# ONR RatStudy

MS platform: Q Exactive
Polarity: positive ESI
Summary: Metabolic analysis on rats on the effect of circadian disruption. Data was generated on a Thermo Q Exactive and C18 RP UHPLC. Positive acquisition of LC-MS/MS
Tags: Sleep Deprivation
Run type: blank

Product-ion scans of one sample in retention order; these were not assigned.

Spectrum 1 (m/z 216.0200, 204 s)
- Big peaks [> 30 %]: 193.003
- Mid-size peaks [10–30 %]: 173.081,166.982,164.991,155.070,152.965,150.976,150.966,148.977,111.044

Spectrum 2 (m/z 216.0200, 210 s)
- Big peaks [> 30 %]: 193.003
- Mid-size peaks [10–30 %]: 173.081,166.982,164.992,164.982,155.070,152.964,150.975,148.977,111.044

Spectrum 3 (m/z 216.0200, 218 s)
- Big peaks [> 30 %]: 193.003,173.081,155.070,148.977
- Mid-size peaks [10–30 %]: 166.981,164.983,150.977,129.070,129.055,111.044

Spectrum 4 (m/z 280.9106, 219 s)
- Big peaks [> 30 %]: 230.906,212.895,84.960
- Mid-size peaks [10–30 %]: 257.899,251.914,240.943,234.951,184.901,121.966,102.970

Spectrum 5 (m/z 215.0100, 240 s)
- Big peaks [> 30 %]: 215.010,193.003,164.980,149.961,148.977
- Mid-size peaks [10–30 %]: 172.988,172.976,167.972,164.991,90.948

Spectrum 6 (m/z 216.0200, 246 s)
- Big peaks [> 30 %]: 193.003,173.081,155.070,148.977
- Mid-size peaks [10–30 %]: 216.020,166.981,164.992,164.982,150.976,111.044

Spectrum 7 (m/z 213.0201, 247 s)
- Big peaks [> 30 %]: 213.020,162.993,149.961,148.978
- Mid-size peaks [10–30 %]: 172.977,167.972,149.941,131.930,113.964,90.948

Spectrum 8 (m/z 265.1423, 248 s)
- Big peaks [> 30 %]: 224.979,223.979,222.977
- Mid-size peaks [10–30 %]: 242.871,241.905,237.908,219.855,121.966
- Small peaks [≤ 10 %]: 265.143,177.091

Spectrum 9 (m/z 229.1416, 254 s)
- Big peaks [> 30 %]: 229.141,186.956,181.951,163.940,128.951
- Mid-size peaks [10–30 %]: 163.964,146.961,135.945,123.946,105.935

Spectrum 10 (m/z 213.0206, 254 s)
- Big peaks [> 30 %]: 213.020,162.993,149.941
- Mid-size peaks [10–30 %]: 172.977,167.972,149.961,148.977,148.968,131.930
- Small peaks [≤ 10 %]: 90.948

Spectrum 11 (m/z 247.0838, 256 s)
- Big peaks [> 30 %]: 224.928,219.091,124.087
- Mid-size peaks [10–30 %]: 247.084,198.018,193.075,175.064,149.049
- Small peaks [≤ 10 %]: 223.861,123.964

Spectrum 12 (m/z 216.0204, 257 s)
- Big peaks [> 30 %]: 193.004,155.070,148.977
- Mid-size peaks [10–30 %]: 216.020,173.081,166.982,164.991,164.982,150.975,111.044
